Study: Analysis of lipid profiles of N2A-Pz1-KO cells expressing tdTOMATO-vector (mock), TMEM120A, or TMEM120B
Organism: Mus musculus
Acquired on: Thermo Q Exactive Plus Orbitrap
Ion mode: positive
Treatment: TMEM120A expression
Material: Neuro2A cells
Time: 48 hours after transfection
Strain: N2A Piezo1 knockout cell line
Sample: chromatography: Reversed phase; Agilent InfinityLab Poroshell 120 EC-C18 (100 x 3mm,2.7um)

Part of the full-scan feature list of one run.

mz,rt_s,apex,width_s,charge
772.5088,681,1.5e5,9,-
376.3053,681,1.3e5,13,-
359.3306,681,1.3e5,5,-
434.3551,681,9.5e4,12,-
450.3783,682,5.3e5,13,-
902.3933,682,2.0e5,11,1
315.2890,682,1.7e5,13,-
351.3226,682,1.6e5,13,-
383.3624,682,5.0e5,11,1
735.4991,682,1.8e5,13,-
776.5793,682,1.5e5,17,-
756.4775,682,1.3e5,10,1
423.3438,682,1.3e5,13,1
907.3486,682,1.0e5,12,1
409.3094,683,3.5e5,12,1
332.3154,683,1.9e5,10,-
364.2862,683,1.4e5,6,-
449.3019,683,1.4e5,10,1
483.3463,683,1.3e5,15,-
427.3202,683,1.0e5,9,-
437.3231,683,9.0e4,15,-
391.2982,683,6.6e5,9,-
320.2918,683,5.5e5,9,1
324.2892,683,5.2e5,16,-
329.2445,683,4.5e5,19,-
390.3019,683,1.9e5,8,-
458.3985,683,1.8e5,16,-
367.3087,683,1.5e5,10,-
302.2143,683,1.4e5,12,-
372.2925,683,1.3e5,11,-
650.4382,683,9.6e4,12,-
376.1595,683,9.5e4,21,-
734.4956,684,4.4e5,13,-
772.6132,684,4.4e5,11,-
401.3731,684,3.6e5,12,1
433.3516,684,3.2e5,14,-
885.3663,684,1.8e5,10,1
451.3817,684,1.6e5,11,-
565.3493,684,1.4e5,11,1
561.3974,684,9.6e4,10,-
732.5142,684,2.7e5,18,1
335.2551,684,1.2e5,11,-
405.3445,684,1.1e5,12,-
430.3502,684,1.0e5,9,-
710.5321,685,5.5e5,11,1
385.3465,685,3.1e5,8,-
392.3016,685,1.7e5,9,-
367.3352,685,1.5e5,11,-
774.5631,685,1.4e5,9,1
678.5057,685,3.5e5,10,1
773.6166,685,1.8e5,11,1
524.3940,685,1.7e5,13,-
372.3466,685,1.2e5,18,-
841.5062,686,5.8e5,12,1
332.2918,686,5.2e5,12,1
375.1561,686,3.3e5,23,-
337.1041,686,2.2e5,24,-
406.2968,686,1.9e5,11,1
863.4881,686,1.5e5,13,1
510.4512,686,1.5e5,13,-
479.3145,686,9.2e4,11,-
478.1773,686,9.2e4,10,-
558.3524,686,6.9e5,13,1
487.3751,686,3.7e5,11,1
383.3301,686,3.7e5,12,-
560.3939,686,2.6e5,10,-
442.3520,686,1.4e5,10,1
417.3358,686,1.4e5,23,1
423.3550,686,1.1e5,10,-
397.2708,686,1.1e5,14,-
775.5279,686,9.3e4,25,-
337.2708,687,8.9e5,13,1
301.2109,687,7.8e5,12,-
407.2933,687,7.0e5,10,1
461.3982,687,3.1e5,10,1
482.4198,687,2.2e5,10,1
325.2924,687,1.2e5,17,-
383.2129,687,1.2e5,13,-
459.3251,687,1.4e5,17,1
304.2606,687,1.2e5,19,-
431.2452,687,1.0e5,12,-
446.3462,687,1.0e5,14,-
404.3728,688,2.5e5,13,-
392.3727,688,1.7e5,12,-
384.3334,688,1.2e5,12,-
477.3931,688,1.0e5,9,-
728.5872,689,4.9e5,12,1
311.3053,689,1.5e5,12,-
434.3380,689,1.5e5,11,-
461.3662,689,1.4e5,12,-
430.3693,689,1.2e5,11,1
580.3343,689,1.0e5,16,-
355.3678,689,1.0e5,13,-
1153.1726,689,9.6e4,10,1
534.4359,689,9.0e4,23,-
604.4328,690,2.2e5,12,-
355.2838,690,1.3e5,12,1
1005.0124,690,1.2e5,11,-
460.3626,691,4.8e5,15,-
502.4096,691,3.2e5,15,-
425.3043,691,3.0e5,11,1
736.5478,691,1.7e5,18,-
488.3938,691,1.1e5,17,-
552.4980,691,1.0e5,10,-
362.2894,692,4.7e5,12,1
516.4253,692,1.3e5,16,1
367.2449,692,1.0e5,22,-
677.8949,692,1.5e5,12,-
447.2862,692,1.1e5,10,1
379.3289,693,4.4e5,10,1
503.4131,693,1.1e5,13,-
766.4853,693,1.1e5,13,-
330.2478,693,9.1e4,19,-
748.5481,693,1.5e5,15,1
538.4225,694,4.0e5,13,1
584.3680,694,1.1e5,12,-
704.5212,694,1.0e5,18,-
560.4045,694,1.0e5,10,-
684.5610,694,5.0e5,12,1
402.3443,694,2.4e5,12,-
778.5583,694,1.9e5,17,1
342.3361,694,1.9e5,14,-
678.3966,694,1.1e5,10,2
489.5135,694,9.1e4,11,-
415.3562,695,1.3e5,12,1
466.5340,695,1.1e5,13,1
562.3861,695,5.2e5,13,1
469.3645,695,1.6e5,9,1
800.5400,695,1.1e5,9,-
351.2864,696,6.1e5,10,1
385.3306,696,4.0e5,13,-
403.3607,696,1.8e5,12,-
312.2972,696,1.7e5,11,-
950.6340,696,1.6e5,8,1
374.3048,696,2.9e5,11,1
379.2601,696,1.0e5,10,1
407.3125,697,5.0e5,13,1
353.3019,697,3.7e5,10,1
363.2863,697,3.4e5,14,1
335.3026,697,3.2e5,9,1
331.3201,697,3.1e5,12,1
393.3444,697,2.9e5,9,1
746.5318,697,2.1e5,11,1
372.3659,697,2.0e5,12,-
367.3201,697,1.4e5,14,-
313.3207,697,8.7e5,11,1
311.2939,697,7.3e5,11,-
348.3467,697,2.6e5,12,1
520.4332,697,1.7e5,8,1
381.3468,697,1.7e5,11,1
402.3571,698,7.1e5,15,-
466.4248,698,3.4e5,9,1
334.2736,698,3.0e5,11,1
798.2775,698,3.7e5,18,1
356.2789,698,2.3e5,11,1
462.3951,699,6.1e5,7,1
355.2989,699,2.6e5,12,1
458.4673,699,1.4e5,15,-
485.3611,699,1.3e5,13,-
378.3360,699,1.1e5,12,-
398.3623,699,9.1e4,13,-
466.3544,699,2.4e5,10,-
490.4265,699,1.9e5,9,-
464.4093,699,1.5e5,13,-
494.3598,699,1.1e5,11,-
640.5349,700,6.1e5,11,1
336.3255,700,4.3e5,12,-
310.2735,700,3.4e5,11,-
300.2892,700,1.9e5,10,-
821.3536,700,1.6e5,12,1
520.4929,700,1.5e5,11,-
492.4613,700,1.0e5,11,-
538.4099,700,9.9e4,11,-
427.3582,700,9.4e4,9,-
450.4145,700,1.9e5,11,1
358.3073,700,1.6e5,10,-
409.2295,700,1.3e5,17,-
511.3575,700,1.1e5,10,1
386.3339,700,1.0e5,14,-
534.4875,700,1.0e5,13,-
480.4057,700,9.1e4,10,-
478.4457,700,9.0e4,11,-
506.4773,701,3.8e5,10,1
777.2989,701,3.0e5,17,1
414.4299,701,2.5e5,13,1
337.3288,701,9.7e4,13,-
774.5245,702,1.7e5,23,-
328.3204,702,1.2e5,12,-
523.3577,702,9.3e4,13,-
752.5425,702,4.8e5,13,1
720.5162,703,4.2e5,12,1
355.2601,703,6.0e5,11,1
536.5759,704,1.5e5,68,-
457.3282,704,1.2e5,14,-
465.3762,705,2.3e5,10,-
632.3888,706,1.9e5,14,-
463.3175,706,1.7e5,12,-
429.4045,706,1.4e5,11,-
464.3728,706,6.9e5,11,-
358.3310,706,3.3e5,27,1
